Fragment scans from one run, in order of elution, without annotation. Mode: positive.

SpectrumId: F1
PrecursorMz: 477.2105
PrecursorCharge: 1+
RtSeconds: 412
MZ	Height
60.9906	36
86.0086	52
100.9283	47
149.9725	44
179.1575	51
193.0853	48
327.1611	50
339.1605	109
433.2212	85
454.3339	44
459.2054	125
477.2171	1000
END

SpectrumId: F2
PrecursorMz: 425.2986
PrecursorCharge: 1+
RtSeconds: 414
MZ	Height
76.8912	17
84.9660	17
140.1763	17
221.1127	20
229.1219	18
253.0870	19
265.1196	19
269.9034	17
301.1772	25
309.1494	18
346.0760	18
351.1535	27
352.2295	18
365.1606	18
379.1886	32
393.2708	78
407.1827	41
425.2976	1000
END

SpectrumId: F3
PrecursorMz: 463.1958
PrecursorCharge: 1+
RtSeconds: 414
MZ	Height
119.8854	38
149.0960	64
168.8631	52
191.1057	39
214.0543	40
241.1233	47
302.0919	39
302.1782	60
307.1334	43
325.1430	64
325.1796	70
329.1376	59
329.1725	39
357.1707	40
359.8534	38
419.2057	85
445.2246	111
463.1911	1000
END

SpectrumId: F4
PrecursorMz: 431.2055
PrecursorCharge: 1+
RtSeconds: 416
MZ	Height
119.0847	329
293.1541	413
307.1681	337
311.1646	396
321.1849	384
325.1789	385
339.1574	389
339.1963	450
343.1907	342
353.1374	341
353.1755	507
357.1668	319
367.1908	646
371.1855	495
385.1646	334
385.2004	427
387.1780	566
413.1941	1000
END

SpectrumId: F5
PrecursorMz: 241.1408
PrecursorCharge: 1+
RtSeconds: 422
MZ	Height
86.0606	8
98.0850	8
126.0289	8
129.9290	8
147.9556	8
181.0995	8
185.0951	17
185.1324	15
186.9969	8
187.1772	8
195.1169	17
199.1118	21
213.0910	28
213.1271	38
217.1307	8
223.1116	15
223.1484	14
241.1411	1000
END

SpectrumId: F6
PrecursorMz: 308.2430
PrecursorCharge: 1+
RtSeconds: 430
MZ	Height
51.9241	671
98.0628	784
142.0084	916
189.8582	1000
216.1457	851
223.1954	847
259.0888	826
259.8901	884
290.8800	989
291.1579	934
293.2762	830
END

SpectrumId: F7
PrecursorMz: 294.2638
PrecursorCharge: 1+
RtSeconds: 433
MZ	Height
59.0491	742
65.8842	454
70.9827	389
77.9671	462
115.1111	767
173.1521	722
178.8198	464
200.9043	482
214.0057	415
222.1452	1000
249.7193	487
END

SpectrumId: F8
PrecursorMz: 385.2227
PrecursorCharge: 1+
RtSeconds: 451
MZ	Height
50.9630	81
65.9855	65
186.1676	69
216.1250	66
229.1236	68
251.1445	69
282.2069	70
297.1462	115
307.1687	100
311.1657	103
325.1428	99
328.2877	69
339.1598	169
339.1974	199
341.1735	76
352.9424	65
367.1901	222
385.2171	1000
END

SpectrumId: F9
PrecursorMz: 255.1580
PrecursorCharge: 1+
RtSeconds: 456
MZ	Height
50.0222	9
67.0374	9
92.8991	10
128.1198	9
131.0449	8
140.0832	9
187.0741	10
195.1144	17
195.1363	20
199.1102	14
213.0882	18
213.1257	23
223.0952	10
227.1041	21
227.1416	33
237.1285	10
255.1558	1000
END

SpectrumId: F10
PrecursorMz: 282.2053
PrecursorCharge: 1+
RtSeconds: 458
MZ	Height
84.9466	9
94.8747	8
108.0838	8
129.8475	8
130.0305	9
131.9117	9
145.1805	9
151.1106	15
178.8833	8
250.1769	19
264.1942	50
272.7869	7
282.2026	1000
END

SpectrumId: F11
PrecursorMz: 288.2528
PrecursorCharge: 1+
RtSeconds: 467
MZ	Height
70.0648	45
88.0752	1000
106.0858	299
227.2000	866
288.2555	553
END

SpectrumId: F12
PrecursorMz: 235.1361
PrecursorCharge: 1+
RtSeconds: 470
MZ	Height
85.0642	455
89.0198	453
125.1261	419
151.0757	623
175.1115	1000
175.1480	476
177.1270	774
179.1058	896
189.1269	746
189.1626	427
191.0443	870
193.1583	464
201.0143	461
207.1162	462
217.0841	509
217.1211	960
217.1586	937
223.0489	696
END

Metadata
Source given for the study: environmental samples
Mass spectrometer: Q Exactive
Study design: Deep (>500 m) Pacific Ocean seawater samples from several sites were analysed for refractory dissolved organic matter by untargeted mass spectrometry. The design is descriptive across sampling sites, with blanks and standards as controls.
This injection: material: deep seawater dissolved organic matter; setting: GOSHIP cruise, Pacific, deep water (>500 m)
Data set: Refractory Dissolved Organic Matter Project - Lab
